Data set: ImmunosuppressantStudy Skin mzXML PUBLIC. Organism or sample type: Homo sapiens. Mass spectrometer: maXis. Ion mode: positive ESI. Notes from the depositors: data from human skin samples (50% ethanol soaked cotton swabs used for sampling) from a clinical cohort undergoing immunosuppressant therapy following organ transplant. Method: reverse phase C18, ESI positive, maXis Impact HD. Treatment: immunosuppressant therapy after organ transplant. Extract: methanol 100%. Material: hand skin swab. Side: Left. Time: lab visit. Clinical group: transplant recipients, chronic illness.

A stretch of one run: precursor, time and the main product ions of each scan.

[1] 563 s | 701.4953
217.122 7
233.121 11
309.278 100
310.280 24
319.189 8
359.222 18
361.232 17
373.233 8
387.247 12
389.223 11
391.239 8
401.228 12
403.249 15
415.281 8
417.232 11
418.227 8
419.236 16
443.265 11
633.498 8
698.442 12
699.506 41
701.491 38

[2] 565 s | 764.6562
113.059 6
129.075 7
133.100 9
139.122 5
157.124 5
163.145 6
177.090 5
183.099 6
209.120 7
233.173 5
239.231 6
255.230 8
256.237 7
283.262 100
284.266 28
311.291 35
312.300 6
353.233 5
359.210 5
761.558 16
762.546 13
764.657 6

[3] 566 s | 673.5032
193.124 10
283.261 58
284.270 10
319.188 15
333.165 14
345.199 17
359.212 16
360.222 10
361.200 54
361.233 100
362.231 11
376.218 10
387.244 10
389.229 78
390.232 37
391.241 10
403.242 10
669.538 10
670.526 13
670.938 12
671.519 34
673.500 83

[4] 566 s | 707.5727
101.070 10
149.088 6
167.109 6
181.120 5
209.113 6
227.200 31
228.205 6
255.233 21
283.264 8
284.263 5
310.287 14
311.292 7
375.226 6
379.249 5
380.250 6
392.245 6
395.260 6
411.361 7
503.408 6
704.506 10
705.528 34
707.576 100

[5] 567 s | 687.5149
249.110 9
317.168 14
345.202 9
361.233 13
362.238 9
372.181 9
375.213 16
375.249 10
377.226 27
391.244 13
401.228 100
402.229 17
403.243 37
404.246 12
405.217 12
429.264 12
431.278 10
501.392 12
684.523 10
685.432 14
685.497 54
687.511 70

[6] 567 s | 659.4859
145.098 14
261.148 10
300.209 9
307.261 12
309.279 100
310.287 21
317.173 15
333.166 40
334.163 13
344.187 13
345.203 67
346.201 29
347.216 18
359.219 14
375.255 22
403.244 30
404.244 10
413.366 10
655.724 10
657.497 52
657.614 11
659.482 89

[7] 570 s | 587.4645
261.145 7
275.162 100
276.162 15
277.165 4
281.249 4
283.260 4
301.178 6
418.248 7
419.252 6
474.316 11
530.377 6
587.463 21

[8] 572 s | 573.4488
100.113 4
173.097 4
195.139 5
227.198 18
228.204 8
233.116 100
234.119 11
235.129 8
251.130 5
253.108 5
261.145 13
263.160 35
283.263 10
284.264 4
291.193 52
292.198 5
515.365 5
571.431 8
571.501 5
573.450 53

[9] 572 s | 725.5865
107.088 8
133.088 7
143.107 6
145.101 5
153.088 6
283.263 8
284.265 8
347.190 5
368.424 7
377.230 6
385.235 12
387.243 5
403.247 7
415.208 5
417.224 7
469.299 9
722.484 6
722.564 6
722.998 8
723.480 6
723.557 6
725.590 100

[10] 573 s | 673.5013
124.089 9
149.096 8
261.110 9
273.149 9
283.262 49
333.168 32
335.186 8
346.205 9
359.180 8
359.221 9
361.194 11
361.239 27
371.242 8
375.217 13
386.239 12
387.226 9
389.232 47
390.234 19
603.514 9
670.511 13
671.511 28
673.501 100

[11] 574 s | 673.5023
87.043 7
217.121 7
283.263 44
331.150 5
332.152 6
333.166 32
345.197 6
345.235 7
359.186 6
359.219 7
360.216 5
361.197 8
361.238 18
385.237 9
386.240 19
387.248 7
389.230 35
390.231 7
390.273 5
670.510 7
671.514 20
673.499 100

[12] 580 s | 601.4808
151.073 4
261.147 100
262.151 20
283.266 4
309.282 8
343.226 5
347.221 5
601.480 36

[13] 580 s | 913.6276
89.060 4
133.086 6
177.111 7
191.107 4
239.231 5
255.236 6
261.130 7
283.264 100
284.266 29
311.297 5
327.288 4
543.387 9
627.396 7
629.422 6
631.416 6
631.476 5
909.736 4
910.653 7
911.653 15

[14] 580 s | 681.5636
109.066 7
151.113 8
153.097 7
175.134 7
187.150 7
221.121 7
233.178 7
237.153 7
283.264 14
284.269 11
285.271 7
333.238 9
345.244 6
371.235 7
397.276 7
399.221 7
647.493 7
678.460 8
678.534 7
679.470 6
679.557 9
681.567 100

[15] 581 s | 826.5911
139.076 12
167.108 21
177.131 12
233.161 15
249.112 14
255.234 37
256.235 14
283.262 100
284.265 23
307.153 11
345.205 14
486.293 14
501.286 22
511.335 15
517.278 12
543.319 15
569.353 12
701.581 11
823.569 21
823.645 11
824.630 25
824.688 12

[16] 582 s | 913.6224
119.049 5
133.085 13
134.089 5
137.060 6
255.234 9
283.264 100
284.268 26
286.185 5
301.174 5
307.148 5
311.292 8
368.429 6
375.203 5
412.256 5
415.239 5
417.259 5
481.260 5
601.311 5
657.502 6
687.507 6
910.653 6
911.673 15

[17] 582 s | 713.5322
111.080 10
135.051 10
149.099 13
165.067 12
187.109 10
293.173 12
309.284 13
317.175 15
375.216 14
377.223 11
399.211 12
400.215 11
401.231 95
402.234 32
403.245 19
404.256 12
431.275 12
601.482 13
659.513 11
711.524 21
711.560 20
713.536 100

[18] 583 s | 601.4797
106.074 5
147.087 5
175.098 5
261.148 100
262.151 11
263.124 4
272.255 5
275.165 51
276.169 10
281.131 5
281.248 6
289.176 25
290.186 6
297.158 6
310.304 5
319.187 6
343.192 6
343.225 11
543.372 7
599.464 8
599.549 5
601.480 47

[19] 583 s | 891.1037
111.043 5
133.086 5
145.102 4
155.071 4
177.114 5
283.263 100
284.267 26
285.268 11
287.148 7
305.163 4
309.278 7
311.294 12
327.289 5
349.182 5
391.231 4
411.306 5
415.247 4
481.266 4
525.289 5
543.384 5
888.661 7
891.103 5

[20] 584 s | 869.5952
89.063 4
115.076 6
133.088 4
243.125 5
255.235 11
283.263 100
284.268 29
285.271 6
349.188 4
393.211 5
481.263 5
581.410 4
583.425 5
615.431 5
865.660 6
866.570 4
866.707 4
867.631 6
867.670 6

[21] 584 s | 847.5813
123.118 5
131.088 5
133.086 5
163.076 5
200.154 4
215.142 5
219.148 5
221.154 4
283.264 100
284.268 30
331.176 4
368.431 4
393.213 5
394.203 5
437.236 4
565.422 5
843.639 5
844.612 8
845.619 7

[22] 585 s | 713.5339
375.217 7
399.213 5
401.231 100
402.234 29
403.240 12
429.267 4
711.517 6
711.559 7
713.535 50

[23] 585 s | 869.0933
283.264 100
284.268 23
311.296 6
500.362 4
525.284 4
581.422 4
583.431 4
584.428 4
611.393 7
613.417 6
865.695 7

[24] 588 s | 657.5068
309.280 25
315.159 6
317.173 100
318.176 14
343.227 7
345.204 9
359.220 8
361.234 19
371.220 5
373.235 7
401.237 5
619.477 4
655.500 4
657.507 39

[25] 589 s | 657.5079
283.261 6
309.280 9
311.296 4
317.173 100
318.175 26
319.187 6
343.222 6
345.206 7
347.216 6
359.220 5
361.235 29
362.240 6
373.236 8
655.504 9
657.505 31

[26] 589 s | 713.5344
373.197 6
373.232 6
401.231 100
402.234 27
403.235 6
429.266 6
711.529 6
713.535 59

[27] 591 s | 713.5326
401.231 100
402.235 28
403.237 6
429.255 4
711.518 6
713.533 48

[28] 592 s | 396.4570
109.064 6
121.105 7
133.075 6
137.100 6
145.113 6
163.072 6
197.081 10
249.108 4
309.095 6
319.164 6
352.368 6
353.363 9
394.028 6
396.458 100

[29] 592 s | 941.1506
89.059 10
120.060 8
133.085 13
135.095 11
191.106 8
207.103 8
228.166 11
283.178 8
283.256 17
293.176 8
307.154 9
311.294 100
312.298 35
317.173 13
361.223 8
401.231 8
437.235 10
525.284 13
628.505 11
632.424 8
937.711 17
938.695 17

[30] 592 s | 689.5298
255.228 28
267.119 8
311.310 9
319.198 10
334.173 7
343.225 9
347.223 9
361.193 10
361.236 10
363.247 8
375.214 14
375.246 9
377.232 8
403.244 21
405.259 7
431.275 8
686.452 16
686.509 7
686.798 11
687.131 11
687.526 38
689.533 100

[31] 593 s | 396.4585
107.083 5
109.104 6
129.089 6
145.089 9
161.141 6
163.073 5
205.089 4
223.098 13
224.093 5
226.262 5
239.102 5
329.162 3
339.174 6
379.157 5
379.317 5
394.219 4
396.457 100

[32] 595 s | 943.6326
133.086 9
151.109 12
177.111 12
234.123 8
261.114 8
283.266 11
311.297 100
311.909 7
312.300 14
333.203 8
483.364 10
529.415 10
629.405 7
631.415 12
659.482 9
746.529 7
748.533 8
757.567 7
889.663 7
939.693 19
941.699 30
943.629 55
